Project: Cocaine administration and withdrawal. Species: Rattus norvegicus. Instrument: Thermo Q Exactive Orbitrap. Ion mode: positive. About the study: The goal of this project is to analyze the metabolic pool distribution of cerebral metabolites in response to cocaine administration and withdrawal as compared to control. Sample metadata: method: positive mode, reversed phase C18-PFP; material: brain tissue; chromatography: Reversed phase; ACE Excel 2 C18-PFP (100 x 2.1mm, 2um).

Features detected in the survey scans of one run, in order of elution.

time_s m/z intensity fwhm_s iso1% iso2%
219 220.1 5.1e4 5 - -
219 384.4 4.8e4 2 - -
219 460.3 4.2e4 3 - -
219 940.3 2.6e4 3 - -
219 805.7 2.4e4 6 - -
219 797.2 2.4e4 4 - -
219 836.7 3.6e4 4 - -
219 935.8 2.7e4 3 - -
219 929.3 2.5e4 3 - -
219 451.7 2.4e4 2 - -
220 901.8 6.9e4 3 29 -
220 121.2 3.7e4 12 - -
220 909.6 2.8e4 3 - -
220 913.0 2.4e4 4 - -
220 297.2 3.1e4 5 - -
221 320.9 4.2e4 3 - -
221 321.9 3.9e4 3 28 -
221 899.7 3.6e4 1 - -
221 540.3 3.6e4 5 39 30
221 190.1 3.6e4 4 - -
221 315.8 3.1e4 2 - -
221 329.5 3.0e4 3 - -
221 924.7 2.5e4 10 - -
221 312.8 9.2e4 4 35 -
221 416.0 7.4e4 4 - -
221 431.0 7.2e4 2 40 -
221 416.8 5.9e4 2 - -
221 402.4 4.9e4 2 - -
221 289.9 4.7e4 3 - -
221 478.3 3.8e4 2 - -
221 794.7 3.7e4 5 - -
221 408.0 3.6e4 3 - -
221 410.0 3.3e4 2 - -
221 387.1 3.1e4 3 - -
221 467.4 3.1e4 2 - -
221 411.1 3.1e4 3 - -
221 386.2 2.9e4 3 - -
221 559.7 2.8e4 2 - -
221 246.1 2.8e4 7 - -
221 319.0 2.8e4 3 - -
221 414.0 2.7e4 3 - -
221 282.0 2.7e4 5 - -
221 459.2 2.5e4 6 - -
221 412.0 2.5e4 2 - -
221 398.2 2.4e4 2 - -
222 475.5 6.8e4 2 - -
222 407.1 6.2e4 2 - -
222 359.2 6.1e4 3 - -
222 400.1 6.1e4 2 - -
222 396.1 6.1e4 3 32 -
222 409.0 6.0e4 2 - -
222 363.3 4.3e4 2 - -
222 555.6 4.1e4 3 - -
222 399.2 4.0e4 2 - -
222 373.1 3.7e4 3 - -
222 458.4 3.7e4 3 - -
222 990.5 3.1e4 2 - -
222 392.1 2.8e4 6 - -
222 317.6 2.6e4 5 - -
222 462.8 2.6e4 3 - -
222 474.1 2.5e4 4 - -
222 358.0 2.4e4 5 - -
222 428.0 2.4e4 3 - -
222 394.1 5.5e4 2 - -
222 361.2 5.3e4 4 - -
222 429.2 2.8e4 5 - -
222 941.4 2.8e4 5 - -
222 995.2 2.5e4 4 - -
222 414.9 8.6e4 2 - -
222 345.2 6.9e4 2 - -
222 406.3 5.7e4 3 - -
222 828.4 3.6e4 2 - -
222 276.2 3.4e4 2 - -
222 482.3 3.3e4 2 - -
222 916.5 3.2e4 5 89 -
222 881.6 2.8e4 3 - -
222 312.0 2.4e4 6 - -
223 378.0 8.8e4 2 41 -
223 377.1 7.5e4 2 - -
223 376.1 6.0e4 3 - -
223 360.2 5.0e4 4 - -
223 425.9 4.3e4 2 24 -
223 346.3 3.2e4 3 - -
223 562.4 6.0e4 3 - -
223 814.3 3.6e4 2 - -
223 880.9 2.7e4 7 - -
223 832.2 2.5e4 2 - -
223 876.9 2.4e4 7 - -
224 874.2 5.2e4 4 55 -
224 749.5 4.7e4 5 31 -
224 375.2 4.4e4 4 - -
224 900.9 2.8e4 3 - -
224 584.5 5.5e4 4 21 -
224 209.0 3.3e4 18 - -
224 250.1 3.0e4 3 - -
224 882.8 2.5e4 3 - -
225 710.5 8.5e4 3 19 -
225 438.2 5.7e4 2 - -
225 894.5 2.8e4 3 - -
225 504.1 2.6e4 3 - -
225 936.0 2.6e4 4 47 -
225 192.1 2.4e4 15 - -
225 314.2 3.4e4 4 - -
225 504.5 3.4e4 3 - -
226 436.9 8.5e4 3 - -
226 194.1 6.5e4 8 - -
226 428.4 5.5e4 3 - -
226 447.7 4.9e4 2 - -
226 896.8 4.0e4 2 - -
226 900.5 3.3e4 2 - -
226 95.2 6.5e4 7 - -
226 272.0 3.7e4 4 - -
226 883.7 2.7e4 3 - -
226 872.5 2.7e4 2 81 -
226 899.1 2.4e4 5 - -
226 230.1 6.3e4 4 - -
226 229.2 2.5e4 4 - -
227 165.1 1.0e5 4 - -
227 606.4 5.1e4 4 - -
227 193.2 4.9e4 5 - -
227 941.3 2.9e4 2 - -
227 340.3 4.4e4 3 - -
228 876.5 2.8e4 2 - -
228 228.1 4.9e4 3 - -
228 929.9 4.5e4 3 60 -
228 460.4 3.2e4 2 - -
228 526.3 3.0e4 5 - -
228 659.6 2.6e4 3 - -
229 952.7 6.7e4 2 - -
229 351.0 4.6e4 2 - -
229 872.8 4.5e4 2 48 -
229 916.4 3.7e4 5 - -
229 459.5 3.3e4 2 - -
229 821.5 2.5e4 3 - -
229 865.2 2.4e4 2 - -
229 857.6 1.0e5 3 33 22
229 779.7 8.4e4 3 15 -
229 468.0 8.3e4 3 - -
229 714.8 7.2e4 3 - -
229 206.1 6.1e4 3 - -
229 458.7 5.4e4 2 - -
229 450.4 5.0e4 3 34 -
229 470.1 3.3e4 3 - -
229 316.3 3.1e4 4 - -
229 317.3 5.7e4 5 - -
229 189.1 4.0e4 3 - -
229 819.1 2.4e4 2 - -
229 315.5 2.4e4 5 - -
230 333.2 6.5e4 3 - -
230 157.2 4.5e4 6 - -
230 949.4 2.7e4 4 - -
231 352.2 1.0e5 3 25 11
231 334.2 9.4e4 3 - -
231 628.3 6.7e4 3 - -
231 304.2 4.4e4 3 - -
231 656.9 4.0e4 2 - -
231 406.2 3.0e4 3 - -
231 806.5 2.9e4 2 - -
231 414.2 2.8e4 3 - -
231 415.2 2.7e4 2 - -
231 92.5 2.5e4 11 - -
231 625.0 1.0e5 2 - -
231 626.0 9.9e4 2 61 -
231 401.2 7.4e4 3 - -
231 619.8 6.7e4 3 - -
231 325.3 6.2e4 3 35 -
231 402.2 6.0e4 3 - -
231 410.2 5.4e4 3 - -
231 629.1 5.2e4 3 40 -
231 481.4 5.1e4 2 - -
231 404.1 4.9e4 3 - -
231 657.3 4.7e4 3 - -
231 656.2 4.3e4 3 - -
231 725.0 4.2e4 5 - -
231 631.1 4.1e4 3 - -
231 400.4 4.0e4 3 - -
231 412.2 3.7e4 3 - -
231 482.2 3.7e4 2 - -
231 634.8 3.7e4 2 - -
231 799.7 3.6e4 2 - -
231 391.0 3.5e4 3 - -
231 411.2 3.4e4 3 - -
231 403.1 3.3e4 4 - -
231 713.0 3.1e4 2 - -
231 405.1 3.1e4 3 - -
231 946.9 2.9e4 3 - -
231 497.0 2.8e4 3 - -
231 618.6 2.7e4 3 - -
231 781.2 2.7e4 4 78 -
231 621.9 2.6e4 2 - -
231 925.1 2.6e4 3 - -
231 655.3 2.5e4 3 - -
231 634.1 2.4e4 4 - -
232 480.7 8.9e4 2 - -
232 601.8 8.7e4 3 - -
232 472.3 7.8e4 2 - -
232 491.9 5.1e4 2 20 -
232 922.7 4.1e4 2 - -
232 650.5 3.9e4 5 59 -
232 497.4 3.7e4 3 - -
232 921.7 3.5e4 3 - -
232 518.5 3.5e4 4 47 -
232 970.8 3.3e4 6 - -
232 926.2 3.2e4 2 - -
232 387.2 3.1e4 3 - -
232 920.8 3.1e4 2 - -
232 331.2 3.0e4 3 - -
232 960.2 2.6e4 5 - -
232 323.2 2.4e4 4 - -
232 418.0 2.4e4 3 - -
232 943.1 2.4e4 3 95 -
232 335.2 3.0e4 6 - -
232 650.9 3.6e4 3 62 -
232 174.2 3.5e4 55 - -
232 745.9 2.6e4 5 - -
232 992.2 2.5e4 3 64 -
233 173.0 8.8e4 73 - -
233 972.7 6.1e4 3 - -
233 222.1 4.3e4 4 - -
233 190.1 3.6e4 3 - -
233 86.5 3.0e4 2 - -
233 570.4 2.5e4 2 - -
233 229.1 2.5e4 7 - -
234 146.3 6.2e4 11 - -
234 503.2 5.3e4 2 - -
234 148.1 3.5e4 18 - -
234 164.1 7.5e4 9 - -
234 494.2 6.0e4 2 25 -
234 514.0 5.9e4 2 - -
234 170.2 4.2e4 39 - -
234 973.8 3.5e4 3 - -
234 284.0 3.2e4 3 - -
234 810.5 3.2e4 5 - -
234 847.1 2.5e4 6 76 -
234 911.5 2.5e4 3 - -
234 306.2 8.8e4 4 30 -
234 502.8 7.2e4 2 - -
234 976.2 6.6e4 3 63 -
234 159.2 5.1e4 3 - -
234 177.0 4.9e4 55 - -
234 963.8 4.6e4 4 - -
234 191.2 4.6e4 6 - -
234 101.2 3.8e4 38 - -
234 642.3 3.3e4 3 - -
234 855.3 2.8e4 5 - -
234 842.1 2.8e4 4 78 -
234 877.8 2.5e4 3 - -
234 274.1 2.4e4 4 - -
235 95.3 6.6e4 5 - -
235 965.0 5.0e4 2 - -
235 89.3 3.0e4 6 - -
235 986.5 2.6e4 2 - -
235 984.1 2.6e4 4 - -
235 672.9 2.5e4 3 - -
235 855.9 2.4e4 6 - -
235 294.2 6.7e4 3 - -
235 293.0 5.5e4 3 - -
235 904.2 5.3e4 2 - -
235 905.2 5.1e4 2 - -
235 823.3 2.9e4 3 47 -
235 789.6 2.9e4 3 - -
235 887.2 2.8e4 4 - -
235 969.1 2.4e4 6 - -
236 317.2 5.0e4 3 - -
236 912.5 3.6e4 5 - -
236 907.1 3.3e4 1 - -
236 900.5 3.2e4 4 73 -
236 910.3 2.5e4 2 - -
236 840.4 2.5e4 4 78 -
236 974.5 2.4e4 2 - -
236 318.2 4.0e4 3 - -
236 896.5 3.0e4 3 - -
237 524.9 6.8e4 2 - -
237 904.6 5.4e4 4 - -
237 203.1 5.4e4 3 - -
237 516.4 5.2e4 2 - -
237 822.3 3.9e4 3 - -
237 535.9 3.8e4 3 50 -
237 885.6 3.3e4 4 - -
237 772.5 2.9e4 3 - -
237 694.5 2.7e4 7 - -
237 843.5 2.6e4 4 - -
237 779.0 2.5e4 3 - -
237 305.1 5.0e4 2 - -
237 225.1 3.4e4 7 - -
237 111.2 2.8e4 6 - -
237 469.1 2.8e4 6 - -
237 258.1 2.7e4 4 - -
237 770.6 3.2e4 3 - -
237 835.6 2.8e4 4 - -
237 484.0 2.6e4 4 - -
238 773.1 3.1e4 3 - -
238 242.1 4.5e4 3 - -
239 547.0 6.0e4 2 - -
239 557.9 5.0e4 2 - -
239 548.1 4.4e4 2 32 -
239 498.4 2.6e4 4 - -
239 299.2 3.4e4 2 - -
239 538.2 3.2e4 2 46 -
239 966.4 2.7e4 2 - -
239 428.3 2.6e4 3 - -
240 298.2 5.4e4 3 - -
240 774.2 5.2e4 3 - -
240 789.8 3.9e4 3 67 -
240 788.9 3.8e4 3 - -
240 340.3 2.9e4 4 34 -
240 807.7 2.8e4 3 - -
240 910.9 2.5e4 3 - -
240 773.7 7.7e4 4 - -
240 786.1 5.6e4 3 - -
240 769.1 4.4e4 3 - -
240 776.4 3.4e4 2 - -
240 782.9 3.0e4 4 35 -
241 936.7 5.2e4 3 - -
241 529.1 4.3e4 2 32 -
241 970.2 2.8e4 4 - -
241 89.3 2.7e4 8 - -
241 960.5 2.7e4 3 - -
241 334.2 2.6e4 3 - -
241 957.3 1.1e5 3 57 -
241 526.3 7.9e4 3 - -
241 97.9 7.5e4 115 - -
241 952.3 7.0e4 4 - -
241 560.3 4.7e4 3 - -
241 961.5 3.0e4 5 - -
241 972.6 2.7e4 4 - -
241 793.6 2.4e4 4 45 -
242 951.8 7.2e4 3 55 -
242 568.8 4.8e4 3 - -
242 391.0 4.8e4 3 30 28
242 990.7 3.7e4 4 - -
242 269.0 2.7e4 15 - -
242 966.0 2.6e4 2 78 -
242 916.5 2.6e4 3 - -
243 934.5 3.2e4 5 - -
243 917.3 2.9e4 3 - -
243 877.7 2.7e4 3 - -
243 405.7 8.6e4 2 25 -
243 591.0 5.7e4 2 - -
243 592.5 4.8e4 2 20 -
243 907.2 3.2e4 5 - -
243 582.4 3.2e4 3 - -
243 407.4 2.8e4 3 - -
243 907.7 3.8e4 3 - -
243 601.9 3.2e4 2 - -
244 129.2 7.8e4 3 - -
244 268.2 2.8e4 7 - -
244 161.1 7.8e4 12 - -
244 300.3 4.8e4 3 - -
245 623.9 3.7e4 2 - -
245 421.0 3.6e4 2 - -
245 614.3 3.0e4 2 - -
245 211.2 1.0e5 3 - -
245 194.1 5.8e4 6 - -
245 422.1 4.2e4 2 - -
245 302.2 3.4e4 3 - -
245 254.2 3.1e4 5 - -
245 955.4 2.5e4 2 - -
245 880.6 2.4e4 3 - -
245 845.8 6.8e4 4 - -
245 848.2 6.6e4 2 - -
245 360.3 4.7e4 2 - -
245 86.5 3.6e4 19 - -
245 870.8 2.8e4 5 - -
245 924.3 2.5e4 4 - -
245 824.9 2.5e4 3 - -
246 745.2 5.8e4 3 - -
246 975.0 4.9e4 3 - -
246 331.3 4.2e4 5 - -
246 750.8 3.5e4 4 - -
246 835.2 3.0e4 4 - -
246 888.7 2.8e4 3 - -
246 95.2 8.1e4 6 - -
246 916.2 5.1e4 3 37 -
246 818.1 4.8e4 3 69 -
246 858.4 4.5e4 2 69 -
246 914.3 3.9e4 3 - -
246 751.6 3.6e4 3 - -
246 278.1 3.4e4 3 - -
246 326.1 3.4e4 6 - -
246 888.2 3.2e4 2 - -
246 879.9 3.1e4 4 - -
246 956.3 3.0e4 4 - -
246 752.7 2.9e4 2 39 -
246 228.1 2.9e4 8 - -
246 954.4 2.8e4 4 - -
246 883.8 2.6e4 3 - -
246 929.9 2.4e4 3 60 -
246 831.9 2.4e4 3 - -
247 435.0 1.0e5 2 - -
247 955.8 7.0e4 2 - -
247 976.4 6.0e4 4 - -
247 861.5 5.5e4 3 56 -
247 915.4 4.9e4 3 - -
247 894.6 4.5e4 3 50 -
247 879.2 4.4e4 3 - -
247 913.8 4.2e4 5 - -
247 417.9 4.0e4 3 - -
247 926.7 3.9e4 3 - -
247 853.7 3.1e4 3 - -
